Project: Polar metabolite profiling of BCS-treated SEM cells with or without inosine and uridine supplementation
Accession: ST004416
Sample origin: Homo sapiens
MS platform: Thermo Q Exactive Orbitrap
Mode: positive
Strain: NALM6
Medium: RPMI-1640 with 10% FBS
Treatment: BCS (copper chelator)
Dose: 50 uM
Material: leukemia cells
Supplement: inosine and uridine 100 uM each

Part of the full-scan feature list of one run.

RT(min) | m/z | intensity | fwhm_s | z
4.94 | 281.140 | 1.6e5 | 61 | -
4.94 | 774.634 | 1.5e5 | 48 | -
4.94 | 824.483 | 1.3e5 | 8 | -
4.94 | 72.050 | 1.2e5 | 83 | -
4.94 | 433.331 | 1.0e5 | 7 | -
4.94 | 737.435 | 9.9e4 | 12 | -
4.94 | 85.028 | 9.1e4 | 12 | -
4.96 | 129.105 | 1.1e6 | 43 | -
4.96 | 692.405 | 4.2e5 | 18 | 1
4.96 | 650.897 | 3.0e5 | 17 | -
4.96 | 716.935 | 2.6e5 | 23 | -
4.96 | 295.211 | 2.2e5 | 47 | -
4.96 | 158.045 | 2.1e5 | 17 | -
4.96 | 652.410 | 2.0e5 | 24 | -
4.96 | 150.052 | 1.9e5 | 8 | -
4.96 | 708.488 | 1.9e5 | 73 | -
4.96 | 502.244 | 1.2e5 | 12 | -
4.96 | 466.907 | 1.1e5 | 31 | -
4.96 | 305.268 | 1.1e5 | 9 | -
4.98 | 747.608 | 3.2e5 | 36 | -
4.98 | 71.939 | 2.4e5 | 33 | -
4.98 | 520.333 | 2.2e5 | 25 | -
4.98 | 188.128 | 1.3e5 | 17 | -
4.98 | 665.464 | 1.3e5 | 50 | -
4.98 | 128.101 | 1.2e5 | 30 | -
4.98 | 322.295 | 1.2e5 | 69 | -
4.98 | 451.936 | 1.1e5 | 16 | -
5.00 | 155.069 | 1.0e6 | 23 | -
5.00 | 604.353 | 3.8e5 | 23 | 1
5.00 | 270.315 | 2.8e5 | 52 | -
5.00 | 118.051 | 2.1e5 | 25 | -
5.00 | 131.081 | 2.0e5 | 43 | -
5.00 | 150.064 | 1.8e5 | 17 | -
5.00 | 584.858 | 1.7e5 | 17 | -
5.00 | 150.009 | 1.5e5 | 17 | -
5.00 | 200.165 | 1.4e5 | 82 | -
5.00 | 134.031 | 1.2e5 | 21 | -
5.00 | 354.119 | 1.2e5 | 13 | -
5.00 | 190.071 | 1.1e5 | 41 | -
5.00 | 178.159 | 1.1e5 | 21 | -
5.02 | 560.327 | 3.5e5 | 23 | -
5.02 | 335.105 | 3.2e5 | 14 | -
5.02 | 564.358 | 2.7e5 | 21 | -
5.02 | 476.306 | 2.2e5 | 22 | -
5.02 | 163.071 | 1.9e5 | 17 | -
5.02 | 157.071 | 1.8e5 | 22 | -
5.02 | 608.385 | 1.8e5 | 21 | -
5.02 | 203.062 | 1.7e5 | 37 | -
5.02 | 164.092 | 1.6e5 | 25 | -
5.02 | 119.085 | 1.5e5 | 32 | -
5.02 | 267.083 | 1.1e5 | 28 | -
5.02 | 294.115 | 1.1e5 | 25 | -
5.02 | 217.118 | 9.9e4 | 9 | -
5.02 | 174.112 | 9.8e4 | 12 | -
5.04 | 216.134 | 1.0e6 | 22 | -
5.04 | 199.107 | 9.5e5 | 25 | -
5.04 | 135.027 | 5.7e5 | 23 | -
5.04 | 118.065 | 2.6e5 | 30 | -
5.04 | 414.029 | 2.0e5 | 26 | -
5.04 | 422.337 | 1.6e5 | 82 | -
5.04 | 166.053 | 1.5e5 | 29 | -
5.04 | 164.055 | 1.5e5 | 13 | -
5.04 | 521.083 | 1.5e5 | 43 | -
5.04 | 314.146 | 1.5e5 | 77 | -
5.04 | 142.123 | 1.3e5 | 10 | -
5.04 | 461.207 | 1.3e5 | 16 | -
5.04 | 276.088 | 1.2e5 | 15 | -
5.04 | 780.587 | 1.1e5 | 6 | -
5.04 | 87.026 | 9.7e4 | 12 | -
5.06 | 170.117 | 3.2e5 | 65 | -
5.06 | 620.436 | 2.6e5 | 167 | -
5.06 | 151.058 | 2.4e5 | 17 | -
5.06 | 86.060 | 1.6e5 | 60 | -
5.06 | 368.264 | 1.2e5 | 21 | -
5.06 | 156.020 | 1.1e5 | 14 | -
5.08 | 134.035 | 6.8e5 | 21 | -
5.08 | 146.060 | 4.2e5 | 21 | -
5.08 | 140.044 | 3.8e5 | 23 | -
5.08 | 300.201 | 2.5e5 | 47 | -
5.08 | 144.081 | 2.5e5 | 20 | -
5.08 | 84.620 | 1.5e5 | 17 | -
5.08 | 172.141 | 1.5e5 | 90 | -
5.08 | 155.075 | 1.5e5 | 24 | -
5.08 | 156.079 | 1.4e5 | 16 | -
5.08 | 214.091 | 1.2e5 | 60 | -
5.08 | 132.097 | 1.2e5 | 37 | -
5.08 | 158.076 | 1.2e5 | 15 | -
5.08 | 198.104 | 1.2e5 | 16 | -
5.08 | 396.199 | 1.0e5 | 15 | -
5.08 | 144.102 | 8.9e4 | 39 | -
5.08 | 113.071 | 8.5e4 | 7 | -
5.10 | 206.100 | 9.9e5 | 24 | -
5.10 | 150.053 | 2.1e5 | 12 | -
5.10 | 150.065 | 2.0e5 | 16 | -
5.10 | 173.056 | 1.8e5 | 26 | -
5.10 | 156.067 | 1.8e5 | 20 | -
5.10 | 132.081 | 1.8e5 | 24 | -
5.10 | 107.065 | 1.7e5 | 16 | -
5.10 | 413.780 | 1.5e5 | 26 | -
5.10 | 218.102 | 1.3e5 | 45 | -
5.10 | 472.275 | 1.3e5 | 24 | -
5.10 | 368.425 | 1.2e5 | 61 | -
5.10 | 449.969 | 1.1e5 | 10 | -
5.10 | 489.361 | 9.2e4 | 16 | -
5.12 | 88.076 | 8.1e5 | 31 | -
5.12 | 127.073 | 2.7e5 | 14 | -
5.12 | 204.134 | 2.5e5 | 20 | -
5.12 | 138.055 | 2.2e5 | 29 | -
5.12 | 136.039 | 1.1e5 | 24 | -
5.12 | 841.948 | 1.0e5 | 8 | -
5.12 | 448.232 | 8.7e4 | 8 | -
5.13 | 204.087 | 6.8e5 | 59 | -
5.13 | 159.092 | 3.0e5 | 28 | -
5.13 | 71.939 | 2.3e5 | 5 | -
5.13 | 681.482 | 1.3e5 | 24 | -
5.13 | 240.152 | 1.3e5 | 46 | -
5.13 | 297.134 | 1.2e5 | 69 | -
5.13 | 533.388 | 1.1e5 | 22 | -
5.15 | 230.175 | 1.8e5 | 21 | -
5.15 | 283.078 | 1.4e5 | 107 | -
5.15 | 198.087 | 1.4e5 | 37 | -
5.15 | 468.389 | 1.4e5 | 79 | -
5.15 | 702.539 | 1.4e5 | 22 | -
5.15 | 371.315 | 1.2e5 | 71 | -
5.15 | 792.552 | 1.1e5 | 25 | -
5.15 | 126.101 | 1.1e5 | 31 | -
5.15 | 791.623 | 1.0e5 | 10 | -
5.15 | 103.500 | 9.2e4 | 44 | -
5.15 | 368.315 | 8.5e4 | 18 | -
5.17 | 204.106 | 2.9e5 | 24 | -
5.17 | 192.138 | 2.3e5 | 58 | -
5.17 | 216.196 | 1.1e5 | 12 | -
5.17 | 258.170 | 9.5e4 | 15 | -
5.17 | 233.065 | 8.8e4 | 7 | -
5.19 | 71.939 | 2.4e5 | 9 | -
5.19 | 269.211 | 1.2e5 | 32 | -
5.19 | 398.010 | 1.0e5 | 27 | -
5.21 | 190.107 | 1.5e5 | 60 | -
5.21 | 188.128 | 9.8e4 | 6 | -
5.23 | 203.139 | 4.3e5 | 28 | -
5.23 | 576.410 | 3.1e5 | 157 | -
5.23 | 290.268 | 1.3e5 | 55 | -
5.23 | 251.046 | 1.3e5 | 38 | -
5.23 | 793.591 | 1.0e5 | 10 | -
5.23 | 155.045 | 8.1e4 | 6 | -
5.25 | 364.989 | 4.9e5 | 65 | -
5.25 | 186.076 | 3.3e5 | 53 | -
5.25 | 814.461 | 1.8e5 | 92 | 1
5.25 | 203.175 | 1.6e5 | 18 | -
5.25 | 152.034 | 1.0e5 | 12 | -
5.25 | 160.097 | 1.0e5 | 7 | -
5.25 | 537.192 | 9.9e4 | 17 | -
5.27 | 221.113 | 1.1e6 | 14 | -
5.27 | 201.087 | 4.8e5 | 51 | -
5.27 | 351.010 | 2.4e5 | 59 | -
5.27 | 120.061 | 1.5e5 | 16 | -
5.27 | 343.113 | 1.1e5 | 31 | -
5.27 | 261.130 | 9.2e4 | 9 | -
5.27 | 400.305 | 9.1e4 | 12 | -
5.29 | 160.060 | 1.9e5 | 29 | -
5.29 | 367.004 | 1.5e5 | 70 | -
5.29 | 202.107 | 1.3e5 | 35 | -
5.29 | 577.413 | 1.2e5 | 58 | -
5.29 | 113.023 | 9.5e4 | 25 | -
5.29 | 370.331 | 8.1e4 | 13 | -
5.31 | 244.093 | 1.1e5 | 22 | -
5.33 | 87.399 | 1.2e5 | 43 | -
5.33 | 198.043 | 1.0e5 | 8 | -
5.33 | 380.984 | 9.9e4 | 17 | -
5.33 | 163.112 | 9.1e4 | 8 | -
5.35 | 214.071 | 3.0e5 | 44 | -
5.35 | 168.011 | 2.6e5 | 61 | -
5.35 | 134.081 | 2.5e5 | 23 | -
5.35 | 90.547 | 1.4e5 | 9 | -
5.35 | 498.027 | 1.4e5 | 36 | -
5.35 | 518.034 | 1.3e5 | 36 | -
5.35 | 168.065 | 1.2e5 | 35 | -
5.35 | 90.108 | 9.8e4 | 21 | -
5.35 | 125.090 | 9.3e4 | 16 | -
5.35 | 244.154 | 7.9e4 | 15 | -
5.37 | 84.620 | 1.2e5 | 48 | -
5.37 | 247.088 | 1.2e5 | 25 | -
5.37 | 326.253 | 7.4e4 | 13 | -
5.38 | 186.095 | 2.9e5 | 47 | -
5.38 | 354.119 | 1.3e5 | 22 | -
5.38 | 379.972 | 1.3e5 | 16 | -
5.38 | 217.082 | 1.1e5 | 22 | -
5.38 | 175.148 | 8.7e4 | 24 | -
5.38 | 280.162 | 8.4e4 | 13 | -
5.38 | 124.039 | 8.0e4 | 18 | -
5.40 | 138.076 | 8.4e5 | 31 | -
5.40 | 159.076 | 5.1e5 | 21 | -
5.40 | 548.010 | 4.5e5 | 44 | -
5.40 | 237.196 | 3.8e5 | 50 | -
5.40 | 144.138 | 2.4e5 | 65 | -
5.40 | 305.102 | 1.9e5 | 17 | -
5.40 | 91.054 | 1.5e5 | 68 | -
5.40 | 220.101 | 8.4e4 | 22 | -
5.42 | 306.098 | 6.9e5 | 16 | 1
5.42 | 141.066 | 5.3e5 | 31 | -
5.42 | 254.211 | 9.2e4 | 21 | -
5.44 | 129.102 | 5.6e5 | 37 | -
5.44 | 144.175 | 2.2e5 | 14 | -
5.44 | 288.088 | 1.8e5 | 15 | -
5.44 | 250.109 | 1.8e5 | 12 | -
5.44 | 142.123 | 1.3e5 | 53 | -
5.44 | 217.071 | 1.2e5 | 30 | -
5.44 | 305.268 | 1.1e5 | 50 | -
5.44 | 815.695 | 9.4e4 | 12 | -
5.44 | 155.107 | 9.3e4 | 20 | -
5.44 | 128.101 | 8.7e4 | 18 | -
5.46 | 120.061 | 1.8e5 | 27 | -
5.46 | 549.013 | 1.2e5 | 32 | -
5.46 | 294.115 | 1.2e5 | 16 | -
5.46 | 216.087 | 1.1e5 | 22 | -
5.46 | 161.092 | 1.1e5 | 18 | -
5.46 | 130.154 | 1.0e5 | 20 | -
5.46 | 142.050 | 8.5e4 | 36 | -
5.48 | 119.081 | 4.1e5 | 37 | -
5.48 | 158.117 | 1.9e5 | 32 | -
5.48 | 104.059 | 1.6e5 | 36 | -
5.48 | 126.055 | 1.1e5 | 33 | -
5.50 | 84.044 | 9.2e5 | 38 | -
5.50 | 90.055 | 5.8e5 | 37 | -
5.50 | 120.070 | 1.6e5 | 20 | -
5.50 | 621.439 | 9.1e4 | 18 | -
5.50 | 308.279 | 6.6e4 | 7 | -
5.52 | 245.076 | 1.1e5 | 28 | -
5.52 | 173.129 | 7.8e4 | 9 | -
5.54 | 143.081 | 1.1e6 | 35 | -
5.54 | 194.118 | 1.6e5 | 65 | -
5.54 | 85.028 | 1.3e5 | 39 | -
5.54 | 213.087 | 9.1e4 | 25 | -
5.54 | 381.170 | 7.8e4 | 10 | -
5.56 | 148.097 | 6.9e5 | 25 | -
5.56 | 74.060 | 2.8e5 | 37 | -
5.56 | 114.091 | 1.4e5 | 79 | -
5.56 | 134.106 | 8.8e4 | 7 | -
5.56 | 212.055 | 8.7e4 | 9 | -
5.56 | 183.076 | 8.3e4 | 14 | -
5.56 | 215.139 | 7.6e4 | 7 | -
5.56 | 142.086 | 7.4e4 | 9 | -
5.58 | 72.044 | 5.5e5 | 43 | -
5.58 | 120.062 | 1.5e5 | 17 | -
5.58 | 414.231 | 1.1e5 | 8 | -
5.58 | 211.180 | 1.0e5 | 31 | -
5.58 | 267.083 | 9.7e4 | 24 | -
5.58 | 163.112 | 9.3e4 | 10 | -
5.58 | 114.055 | 7.0e4 | 6 | -
5.60 | 104.071 | 7.2e5 | 24 | -
5.60 | 232.081 | 4.2e5 | 36 | -
5.60 | 90.547 | 1.5e5 | 15 | -
5.60 | 338.088 | 1.2e5 | 20 | -
5.60 | 120.030 | 1.0e5 | 20 | -
5.60 | 681.482 | 9.8e4 | 14 | -
5.60 | 216.196 | 8.4e4 | 12 | -
5.60 | 413.775 | 8.2e4 | 5 | -
5.60 | 202.107 | 7.7e4 | 10 | -
5.62 | 130.086 | 1.1e6 | 22 | 1
5.62 | 275.087 | 3.4e5 | 15 | -
5.62 | 155.154 | 1.9e5 | 15 | -
5.62 | 215.066 | 1.6e5 | 51 | -
5.62 | 103.052 | 1.5e5 | 28 | -
5.62 | 233.065 | 1.3e5 | 23 | -
5.62 | 120.100 | 1.2e5 | 32 | -
5.62 | 230.066 | 1.0e5 | 32 | -
5.62 | 103.039 | 1.0e5 | 28 | -
5.62 | 196.060 | 8.8e4 | 17 | -
5.63 | 174.040 | 9.8e5 | 21 | -
5.63 | 171.113 | 6.1e5 | 78 | -
5.63 | 161.136 | 4.3e5 | 28 | -
5.63 | 146.045 | 2.7e5 | 20 | -
5.63 | 119.085 | 1.4e5 | 13 | -
5.63 | 815.464 | 9.0e4 | 30 | -
5.63 | 152.034 | 8.8e4 | 15 | -
5.63 | 127.050 | 6.3e4 | 8 | -
5.65 | 276.071 | 8.0e5 | 7 | -
5.65 | 294.081 | 6.8e5 | 8 | -
5.65 | 428.084 | 3.4e5 | 7 | -
5.65 | 210.061 | 3.4e5 | 25 | -
5.65 | 240.050 | 3.3e5 | 6 | -
5.65 | 320.078 | 3.1e5 | 45 | -
5.65 | 258.060 | 2.4e5 | 8 | -
5.65 | 293.097 | 1.3e5 | 22 | -
5.65 | 319.081 | 1.0e5 | 18 | -
5.65 | 191.066 | 9.9e4 | 29 | -
5.65 | 144.085 | 8.0e4 | 13 | -
5.67 | 302.067 | 8.5e4 | 14 | -
5.67 | 220.081 | 8.4e4 | 28 | -
5.67 | 248.076 | 7.9e4 | 6 | -
5.67 | 448.233 | 6.7e4 | 12 | -
5.69 | 118.090 | 1.5e5 | 9 | -
5.69 | 122.081 | 9.6e4 | 17 | -
5.69 | 837.618 | 8.4e4 | 9 | -
5.71 | 152.057 | 9.6e5 | 17 | -
5.71 | 691.994 | 9.8e4 | 15 | -
5.73 | 156.102 | 5.4e5 | 22 | -
5.73 | 182.190 | 5.0e5 | 21 | -
5.73 | 185.165 | 3.7e5 | 14 | -
5.73 | 205.118 | 3.7e5 | 36 | -
5.73 | 514.058 | 1.9e5 | 17 | -
5.73 | 120.090 | 1.3e5 | 14 | -
5.75 | 134.118 | 2.0e5 | 18 | -
5.75 | 118.081 | 1.4e5 | 30 | -
5.75 | 433.331 | 9.5e4 | 24 | -
5.75 | 720.551 | 8.1e4 | 18 | -
5.77 | 123.097 | 2.2e5 | 22 | -
5.77 | 546.031 | 1.1e5 | 23 | -
5.77 | 269.211 | 9.3e4 | 13 | -
5.77 | 432.280 | 7.1e4 | 8 | -
5.79 | 118.090 | 1.5e5 | 16 | -
5.79 | 118.082 | 1.5e5 | 8 | -
5.79 | 752.514 | 1.1e5 | 44 | -
5.79 | 118.120 | 9.6e4 | 24 | -
5.79 | 114.055 | 7.6e4 | 8 | -
5.81 | 262.128 | 1.6e5 | 55 | -
5.81 | 136.039 | 1.1e5 | 26 | -
5.81 | 260.076 | 1.1e5 | 42 | -
5.81 | 118.051 | 9.1e4 | 15 | -
5.81 | 152.047 | 9.0e4 | 38 | -
5.83 | 173.165 | 3.2e5 | 12 | -
5.83 | 614.483 | 1.2e5 | 56 | -
5.83 | 118.052 | 1.1e5 | 12 | -
5.83 | 380.337 | 9.3e4 | 24 | -
5.83 | 301.048 | 9.0e4 | 12 | -
5.83 | 291.253 | 7.0e4 | 15 | -
5.83 | 658.509 | 6.9e4 | 6 | -
5.85 | 241.117 | 5.4e5 | 18 | -
5.85 | 203.175 | 1.2e5 | 10 | -
5.85 | 199.144 | 9.6e4 | 13 | -
5.85 | 489.361 | 8.2e4 | 15 | -
5.85 | 354.248 | 7.8e4 | 23 | -
5.85 | 459.989 | 7.6e4 | 7 | -
5.86 | 188.128 | 1.2e5 | 41 | -
5.86 | 280.162 | 7.4e4 | 10 | -
5.88 | 132.138 | 3.2e5 | 9 | -
5.88 | 410.073 | 2.9e5 | 8 | -
5.88 | 188.176 | 1.4e5 | 10 | -
5.88 | 445.382 | 1.1e5 | 23 | -
5.88 | 461.206 | 1.0e5 | 46 | -
5.88 | 796.541 | 8.5e4 | 15 | -
5.90 | 121.081 | 5.0e5 | 28 | -
5.90 | 128.143 | 4.3e5 | 13 | -
5.90 | 228.087 | 2.6e5 | 7 | -
5.90 | 425.287 | 1.9e5 | 91 | -
5.90 | 514.314 | 1.8e5 | 32 | -
5.90 | 343.259 | 1.7e5 | 23 | -
5.90 | 247.088 | 1.3e5 | 18 | -
5.90 | 138.091 | 1.3e5 | 28 | -
5.90 | 400.305 | 1.1e5 | 36 | -
5.90 | 128.107 | 1.1e5 | 16 | -
5.90 | 203.062 | 1.0e5 | 22 | -
5.90 | 274.274 | 9.4e4 | 22 | -
5.90 | 150.112 | 9.0e4 | 44 | -
5.90 | 290.241 | 8.6e4 | 12 | -
5.90 | 533.388 | 8.4e4 | 20 | -
5.90 | 846.902 | 7.5e4 | 10 | -
5.92 | 75.076 | 7.7e5 | 26 | -
5.92 | 116.057 | 3.1e5 | 8 | -
5.92 | 778.515 | 3.0e5 | 28 | -
5.92 | 116.084 | 2.6e5 | 29 | -
5.92 | 242.223 | 2.1e5 | 16 | -
5.92 | 243.128 | 1.4e5 | 20 | -
5.92 | 101.071 | 1.1e5 | 50 | -
5.92 | 512.416 | 1.0e5 | 26 | -
5.92 | 396.199 | 1.0e5 | 32 | -
5.92 | 621.439 | 1.0e5 | 23 | -
5.92 | 294.116 | 9.1e4 | 9 | -
5.94 | 418.949 | 9.2e5 | 6 | -
5.94 | 157.097 | 5.4e5 | 22 | -
5.94 | 393.150 | 1.3e5 | 15 | -
5.94 | 200.184 | 1.2e5 | 37 | -
5.94 | 467.386 | 8.8e4 | 14 | -
5.96 | 116.058 | 2.3e5 | 28 | -
5.96 | 852.886 | 1.7e5 | 31 | -
5.96 | 84.508 | 1.3e5 | 13 | -
5.96 | 158.093 | 1.1e5 | 15 | -
5.96 | 136.112 | 1.1e5 | 21 | -
5.96 | 502.393 | 1.0e5 | 17 | -
5.96 | 709.493 | 8.9e4 | 6 | -
5.96 | 681.481 | 8.8e4 | 10 | -
5.96 | 485.394 | 8.7e4 | 10 | -
5.96 | 308.279 | 7.5e4 | 16 | -
5.98 | 242.125 | 1.1e6 | 22 | -
5.98 | 518.369 | 3.4e5 | 20 | 1
5.98 | 440.943 | 2.3e5 | 36 | -
5.98 | 118.122 | 1.9e5 | 13 | -
5.98 | 334.161 | 1.5e5 | 14 | -
5.98 | 395.995 | 1.5e5 | 77 | -
5.98 | 170.096 | 1.5e5 | 84 | -
5.98 | 141.139 | 1.4e5 | 16 | -
5.98 | 307.113 | 1.1e5 | 18 | -
5.98 | 445.994 | 1.1e5 | 10 | -
5.98 | 331.209 | 1.0e5 | 32 | -
5.98 | 929.984 | 9.7e4 | 8 | -
5.98 | 216.134 | 9.7e4 | 12 | -
6.00 | 836.913 | 8.7e5 | 29 | -
6.00 | 157.170 | 5.2e5 | 15 | -
6.00 | 359.253 | 3.1e5 | 38 | -
6.00 | 512.043 | 2.8e5 | 18 | -
